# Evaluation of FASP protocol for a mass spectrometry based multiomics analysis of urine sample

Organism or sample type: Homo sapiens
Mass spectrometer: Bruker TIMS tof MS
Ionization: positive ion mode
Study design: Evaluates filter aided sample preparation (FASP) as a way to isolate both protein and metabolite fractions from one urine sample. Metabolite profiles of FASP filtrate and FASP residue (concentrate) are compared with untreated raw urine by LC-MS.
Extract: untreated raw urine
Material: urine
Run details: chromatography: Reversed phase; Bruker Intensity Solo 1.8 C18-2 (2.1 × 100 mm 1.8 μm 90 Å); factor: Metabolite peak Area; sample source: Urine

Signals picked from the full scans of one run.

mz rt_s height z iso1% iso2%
219.171 819 2.2e3 1 19 -
318.235 838 2.9e3 - - -
414.294 840 2.2e3 1 41 -
316.220 841 3.4e3 - - -
320.251 847 5.5e3 1 20 -
399.341 852 1.7e3 - - -
275.158 856 1.8e3 1 23 -
316.220 858 3.3e3 1 28 -
320.251 863 6.9e3 1 24 -
376.077 864 4.7e3 - - -
296.121 864 2.1e3 - - -
398.059 867 2.6e3 - - -
200.198 867 5.8e3 1 17 -
355.098 869 2.5e3 - - -
496.332 871 2.1e3 - - -
480.301 881 2.2e3 1 40 -
274.270 882 1.7e3 - - -
299.157 884 3.2e3 - - -
445.050 885 2.3e3 - - -
289.150 888 4.5e3 - - -
405.058 888 1.9e3 - - -
467.032 890 3.6e3 - - -
264.265 892 2.1e3 - - -
343.280 894 6.4e3 - - -
605.542 895 1.8e3 - - -
318.236 897 5.8e3 1 24 7
204.135 900 4.2e3 - - -
343.782 901 3.1e3 - - -
385.327 903 3.9e3 - - -
235.166 912 2.6e3 - - -
385.829 913 2.2e3 - - -
413.131 913 3.8e3 - - -
61.039 913 1.9e3 - - -
318.235 916 2.6e3 - - -
258.239 916 2.1e3 1 27 -
300.161 917 5.1e3 - - -
221.114 918 5.0e3 1 23 -
280.221 918 2.4e3 - - -
315.131 919 4.0e3 1 25 -
161.094 927 2.2e3 - - -
405.255 929 2.6e3 1 28 -
361.230 931 4.5e3 1 21 -
281.168 931 4.2e3 - - -
277.176 932 3.9e3 1 18 -
790.552 933 1.8e3 - - -
398.836 934 3.1e3 - - -
726.549 935 2.6e3 - - -
184.071 938 5.3e3 - - -
411.087 945 2.4e3 - - -
320.251 946 6.9e3 1 26 -
816.689 946 1.8e3 - - -
331.219 949 3.4e3 - - -
335.120 949 2.9e3 - - -
291.225 949 1.9e3 1 27 -
725.546 950 5.4e3 - - -
786.644 951 2.1e3 - - -
384.319 952 2.1e3 2 66 -
789.664 953 1.8e3 - - -
398.334 954 5.8e3 - - -
788.660 954 4.4e3 - - -
57.069 954 2.2e3 - - -
814.676 956 7.6e3 - - -
149.021 959 1.8e3 - - -
815.683 965 4.1e3 - - -
759.625 971 2.8e3 - - -
799.657 976 2.5e3 - - -
801.672 977 2.5e3 1 52 -
811.656 979 6.1e3 - - -
787.657 980 8.5e3 - - -
730.583 980 3.1e3 - - -
551.348 980 2.3e3 1 47 -
785.641 982 4.7e3 - - -
397.326 983 1.8e3 - - -
507.322 983 3.5e3 1 35 -
812.660 984 3.2e3 - - -
464.300 987 1.7e3 - - -
370.303 990 1.9e3 - - -
772.574 996 3.5e3 - - -
758.613 999 1.9e3 - - -
773.577 1002 1.9e3 - - -
742.563 1003 1.9e3 - - -
732.598 1005 5.1e3 - - -
812.601 1008 3.5e3 - - -
425.209 1009 5.0e3 1 22 -
757.610 1009 4.0e3 - - -
769.581 1011 1.8e3 - - -
729.580 1012 6.3e3 - - -
357.296 1013 3.2e3 1 13 -
309.199 1013 2.5e3 - - -
828.539 1013 2.5e3 - - -
467.032 1014 3.1e3 1 31 -
806.556 1017 6.9e3 - - -
359.120 1018 4.6e3 - - -
744.579 1019 3.2e3 1 57 -
784.571 1019 7.3e3 1 51 -
833.638 1022 2.5e3 - - -
732.543 1023 2.0e3 - - -
788.601 1024 6.0e3 1 43 -
517.364 1024 3.4e3 1 37 -
494.559 1025 2.7e3 - - -
